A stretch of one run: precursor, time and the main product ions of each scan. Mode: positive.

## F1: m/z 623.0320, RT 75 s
M/Z, Rel. Int.
540.010, 100
623.035, 72
477.994, 59
558.014, 48
413.979, 28
455.982, 27

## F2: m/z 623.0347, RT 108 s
M/Z, Rel. Int.
540.004, 100
623.030, 55
477.996, 46
413.976, 31
476.004, 28
415.977, 26
232.923, 23

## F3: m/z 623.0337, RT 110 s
M/Z, Rel. Int.
623.037, 100
540.006, 85
477.991, 63
558.021, 56
289.948, 40
475.997, 38
456.000, 34

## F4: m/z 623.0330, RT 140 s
M/Z, Rel. Int.
623.031, 100
540.009, 93
477.984, 59
475.991, 29

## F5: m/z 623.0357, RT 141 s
M/Z, Rel. Int.
540.005, 100
623.038, 51
477.984, 22
393.975, 19

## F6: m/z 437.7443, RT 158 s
M/Z, Rel. Int.
127.084, 100
244.128, 85
155.080, 63
283.176, 58
129.100, 53
70.060, 51
380.228, 28
186.121, 26
147.074, 19
167.117, 17

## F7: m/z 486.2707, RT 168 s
M/Z, Rel. Int.
127.083, 100
155.080, 92
244.129, 64
380.229, 61
283.176, 47
70.060, 46
126.052, 32
129.100, 26
195.111, 23
252.136, 22

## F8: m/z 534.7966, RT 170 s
M/Z, Rel. Int.
155.078, 100
127.083, 95
380.230, 60
244.129, 54
70.061, 40
195.112, 35
283.177, 32
98.056, 31
252.134, 29
526.297, 29

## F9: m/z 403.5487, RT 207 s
M/Z, Rel. Int.
136.073, 100
201.122, 51
86.092, 36
102.050, 18
316.180, 15
357.223, 15
202.123, 14
136.036, 13
381.240, 11
133.057, 10

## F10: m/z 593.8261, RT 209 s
M/Z, Rel. Int.
229.117, 100
84.076, 74
84.040, 53
183.111, 46
129.100, 40
483.328, 34
102.050, 33
118.083, 33
455.336, 25
242.150, 25

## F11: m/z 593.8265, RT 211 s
M/Z, Rel. Int.
84.077, 100
229.118, 100
129.099, 86
183.112, 74
84.040, 73
118.082, 58
101.066, 40
483.329, 40
86.091, 40
102.051, 39

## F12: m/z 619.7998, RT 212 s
M/Z, Rel. Int.
187.109, 100
540.005, 49
136.073, 41
215.099, 39
292.123, 28
72.075, 27
358.207, 26
558.015, 26
272.121, 25
173.129, 24

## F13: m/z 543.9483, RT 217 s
M/Z, Rel. Int.
188.069, 100
159.090, 37
255.109, 34
530.280, 29
146.059, 27
110.068, 26
367.196, 20
70.059, 20
353.201, 19
84.041, 18

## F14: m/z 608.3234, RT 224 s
M/Z, Rel. Int.
159.090, 100
234.108, 74
147.074, 65
173.127, 49
130.047, 40
129.098, 29
315.180, 27
217.080, 26
298.156, 24
160.093, 16

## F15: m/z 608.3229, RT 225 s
M/Z, Rel. Int.
159.089, 100
147.075, 58
234.109, 52
173.126, 37
130.047, 35
129.100, 29
70.059, 22
217.082, 21
160.093, 20
298.156, 19

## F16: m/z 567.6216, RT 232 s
M/Z, Rel. Int.
120.078, 100
136.074, 66
110.068, 41
215.141, 33
283.144, 14
129.099, 12
84.078, 11
121.081, 11
465.218, 9
216.095, 9

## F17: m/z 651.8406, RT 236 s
M/Z, Rel. Int.
129.100, 100
173.126, 48
84.076, 46
86.092, 19
201.123, 18
213.087, 18
240.133, 17
187.071, 15
258.109, 15
200.137, 15

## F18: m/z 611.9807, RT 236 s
M/Z, Rel. Int.
166.084, 100
120.078, 99
129.100, 88
173.127, 66
84.076, 34
201.123, 31
457.245, 31
470.226, 27
213.086, 25
342.130, 25

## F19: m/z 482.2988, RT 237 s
M/Z, Rel. Int.
169.132, 100
197.126, 45
143.115, 35
70.060, 32
268.165, 30
116.067, 17
171.110, 14
86.091, 14
170.132, 13
312.194, 11

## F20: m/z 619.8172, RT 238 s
M/Z, Rel. Int.
129.099, 100
173.127, 51
84.076, 32
133.058, 29
213.086, 29
201.123, 28
86.092, 22
200.138, 22
240.134, 19
342.131, 18

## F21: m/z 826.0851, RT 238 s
M/Z, Rel. Int.
129.100, 100
201.124, 53
173.127, 41
84.076, 29
728.392, 25
200.138, 25
470.227, 19
213.088, 18
240.136, 18
258.108, 16

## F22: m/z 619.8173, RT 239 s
M/Z, Rel. Int.
129.100, 100
173.127, 67
84.076, 39
133.058, 33
201.123, 29
213.086, 29
342.130, 21
240.135, 21
86.092, 20
70.060, 20

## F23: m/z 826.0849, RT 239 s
M/Z, Rel. Int.
129.100, 100
173.127, 50
201.123, 39
200.140, 24
728.389, 19
240.133, 17
457.243, 17
84.077, 17
470.224, 16
213.089, 15

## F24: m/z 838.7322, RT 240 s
M/Z, Rel. Int.
316.188, 100
185.092, 38
582.251, 25
244.092, 24
403.220, 21
339.167, 21
317.192, 20
219.133, 20
408.188, 19
697.277, 17

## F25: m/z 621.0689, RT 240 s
M/Z, Rel. Int.
129.099, 100
173.127, 66
84.076, 37
133.057, 32
240.133, 27
201.121, 26
213.087, 24
86.092, 24
200.139, 24
342.131, 23

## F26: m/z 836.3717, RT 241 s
M/Z, Rel. Int.
316.189, 100
185.090, 30
453.208, 26
86.092, 23
157.095, 22
582.248, 20
403.220, 20
697.272, 16
345.141, 15
680.243, 15

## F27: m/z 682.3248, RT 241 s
M/Z, Rel. Int.
229.154, 100
327.129, 99
244.091, 87
345.142, 48
133.058, 22
440.218, 20
310.107, 16
412.221, 13
328.117, 13
301.110, 12

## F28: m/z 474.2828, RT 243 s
M/Z, Rel. Int.
120.077, 100
129.100, 85
84.076, 58
201.087, 54
86.092, 50
102.051, 48
185.163, 37
84.040, 32
90.052, 31
242.148, 18

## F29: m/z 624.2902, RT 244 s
M/Z, Rel. Int.
622.030, 100
540.017, 12
477.985, 12
86.091, 11
136.075, 11
310.102, 9
110.068, 7
129.096, 6
539.972, 6
558.017, 6

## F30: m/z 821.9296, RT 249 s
M/Z, Rel. Int.
272.172, 100
129.099, 36
173.127, 20
201.123, 16
273.174, 15
175.118, 14
84.076, 13
258.111, 11
255.145, 10
200.141, 10

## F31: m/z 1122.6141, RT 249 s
M/Z, Rel. Int.
514.288, 100
609.336, 73
496.249, 29
1122.605, 25
515.290, 25
610.342, 23
217.117, 21
906.509, 20
328.162, 20
627.376, 18

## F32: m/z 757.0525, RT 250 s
M/Z, Rel. Int.
532.323, 100
533.333, 21
237.131, 21
86.090, 12
254.157, 10
272.167, 8
385.255, 7
350.212, 7
253.095, 6
480.218, 5

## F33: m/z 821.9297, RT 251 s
M/Z, Rel. Int.
272.171, 100
129.099, 50
175.118, 18
273.171, 17
173.127, 14
86.092, 14
201.123, 11
258.109, 11
84.076, 9
240.132, 8

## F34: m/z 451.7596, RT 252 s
M/Z, Rel. Int.
173.127, 100
254.161, 53
86.092, 45
237.134, 30
185.102, 22
70.060, 21
373.237, 15
195.111, 14
401.231, 13
302.173, 11

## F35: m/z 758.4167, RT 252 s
M/Z, Rel. Int.
187.106, 100
288.156, 16
86.091, 11
201.083, 9
70.061, 8
173.091, 6
532.321, 6
188.109, 6
357.137, 6
452.224, 5

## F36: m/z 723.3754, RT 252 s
M/Z, Rel. Int.
187.106, 100
185.163, 87
213.160, 40
86.091, 38
386.167, 25
72.076, 25
285.123, 23
368.156, 20
288.153, 17
299.135, 16

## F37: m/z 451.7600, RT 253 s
M/Z, Rel. Int.
173.127, 100
86.092, 43
254.160, 36
237.134, 30
185.102, 28
70.059, 20
302.171, 14
373.237, 13
128.105, 12
401.231, 11

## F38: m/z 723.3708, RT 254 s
M/Z, Rel. Int.
185.163, 100
86.092, 63
187.107, 56
213.158, 44
136.073, 27
386.170, 21
202.082, 20
233.096, 19
299.138, 18
72.076, 18

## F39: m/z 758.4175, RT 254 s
M/Z, Rel. Int.
187.106, 100
288.156, 21
188.110, 13
86.092, 11
201.086, 8
70.062, 6
129.099, 6
741.453, 6
72.076, 6
357.141, 6

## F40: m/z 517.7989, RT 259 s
M/Z, Rel. Int.
120.077, 100
173.127, 88
129.099, 45
201.085, 41
201.122, 38
84.076, 32
102.051, 31
84.040, 26
86.092, 22
90.050, 15

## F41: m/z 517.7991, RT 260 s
M/Z, Rel. Int.
120.078, 100
173.127, 98
201.086, 46
129.100, 43
201.123, 35
102.052, 30
84.076, 29
86.092, 25
84.040, 22
90.050, 14

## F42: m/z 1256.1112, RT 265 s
M/Z, Rel. Int.
341.182, 100
226.116, 54
504.243, 22
342.184, 16
728.362, 16
355.166, 13
714.393, 11
1068.527, 10
505.251, 9
356.167, 8

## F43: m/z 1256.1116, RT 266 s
M/Z, Rel. Int.
341.183, 100
226.118, 60
504.248, 20
342.185, 14
714.388, 13
1068.529, 11
227.118, 10
715.385, 9
728.359, 8
505.250, 8

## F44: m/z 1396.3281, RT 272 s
M/Z, Rel. Int.
292.102, 100
274.091, 94
204.085, 80
366.141, 54
657.235, 40
454.153, 23
168.063, 22
275.096, 19
138.051, 16
658.238, 16

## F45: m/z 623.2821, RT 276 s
M/Z, Rel. Int.
623.279, 100
526.230, 52
558.022, 42
540.004, 31
129.098, 30
331.955, 25
527.236, 21
475.999, 19

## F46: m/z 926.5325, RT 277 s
M/Z, Rel. Int.
922.008, 100
923.014, 42
279.134, 18
226.119, 9
677.972, 9
789.982, 9
70.060, 8
355.158, 8
924.014, 8
136.072, 7

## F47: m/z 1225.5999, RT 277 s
M/Z, Rel. Int.
274.092, 100
204.087, 50
292.103, 43
186.076, 20
126.052, 17
495.183, 15
657.239, 11
275.096, 10
234.108, 9
138.055, 8

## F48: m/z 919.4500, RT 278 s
M/Z, Rel. Int.
274.092, 100
789.989, 37
204.087, 37
186.077, 31
126.052, 31
167.032, 29
292.105, 25
715.368, 17
677.972, 17
179.033, 16

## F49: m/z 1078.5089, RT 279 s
M/Z, Rel. Int.
389.183, 100
226.118, 91
355.165, 66
136.074, 60
663.311, 58
211.142, 37
70.059, 35
198.125, 31
614.293, 31
258.107, 31

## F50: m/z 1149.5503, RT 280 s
M/Z, Rel. Int.
341.182, 100
226.119, 65
342.185, 20
504.243, 13
355.163, 9
198.122, 8
714.389, 8
227.122, 7
1034.436, 7
244.128, 7

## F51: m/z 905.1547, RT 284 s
M/Z, Rel. Int.
234.108, 100
147.074, 43
86.092, 34
430.231, 34
701.346, 33
256.130, 32
217.082, 25
201.087, 24
369.214, 24
159.089, 24

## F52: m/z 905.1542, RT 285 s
M/Z, Rel. Int.
234.108, 100
147.074, 42
430.232, 37
86.092, 32
256.129, 30
169.096, 26
217.082, 25
369.215, 25
238.119, 25
903.444, 25

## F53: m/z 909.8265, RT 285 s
M/Z, Rel. Int.
234.108, 100
147.074, 41
430.232, 35
217.080, 32
369.213, 29
86.092, 29
256.130, 28
159.090, 26
201.086, 25
169.095, 25

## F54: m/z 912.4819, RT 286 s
M/Z, Rel. Int.
234.108, 100
147.074, 45
430.231, 34
86.091, 28
715.360, 27
217.082, 27
256.128, 26
369.213, 25
159.090, 25
129.100, 23

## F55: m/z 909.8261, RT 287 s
M/Z, Rel. Int.
234.108, 100
147.074, 37
430.232, 33
86.092, 32
256.129, 29
715.360, 25
201.086, 21
315.181, 20
217.082, 20
130.047, 20

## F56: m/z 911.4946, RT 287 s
M/Z, Rel. Int.
234.107, 100
430.231, 36
256.129, 34
238.117, 31
147.076, 29
86.093, 28
843.462, 24
715.359, 24
903.443, 22
369.214, 20

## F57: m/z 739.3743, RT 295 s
M/Z, Rel. Int.
136.073, 100
217.080, 33
226.116, 23
70.061, 22
245.078, 21
281.148, 17
410.204, 12
313.156, 11
102.052, 11
323.172, 10

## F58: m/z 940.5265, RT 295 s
M/Z, Rel. Int.
940.525, 100
237.135, 16
937.432, 6
517.298, 6
843.450, 5

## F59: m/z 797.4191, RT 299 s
M/Z, Rel. Int.
169.132, 100
373.151, 80
197.127, 65
458.240, 60
486.236, 48
316.130, 46
312.193, 35
86.092, 31
374.154, 21
116.066, 15

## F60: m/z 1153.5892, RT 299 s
M/Z, Rel. Int.
472.241, 100
668.361, 22
473.243, 20
486.235, 20
169.132, 11
458.241, 9
373.152, 7
262.103, 7
682.358, 6
326.174, 6

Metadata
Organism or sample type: Homo sapiens
MS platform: maXis
Method: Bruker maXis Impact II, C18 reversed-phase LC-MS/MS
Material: sputum
Clinical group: cystic fibrosis
Extract: ethyl acetate and methanol
Data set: Longitudinal CF Sputum Samples
Tags: Cystic Fibrosis
Repository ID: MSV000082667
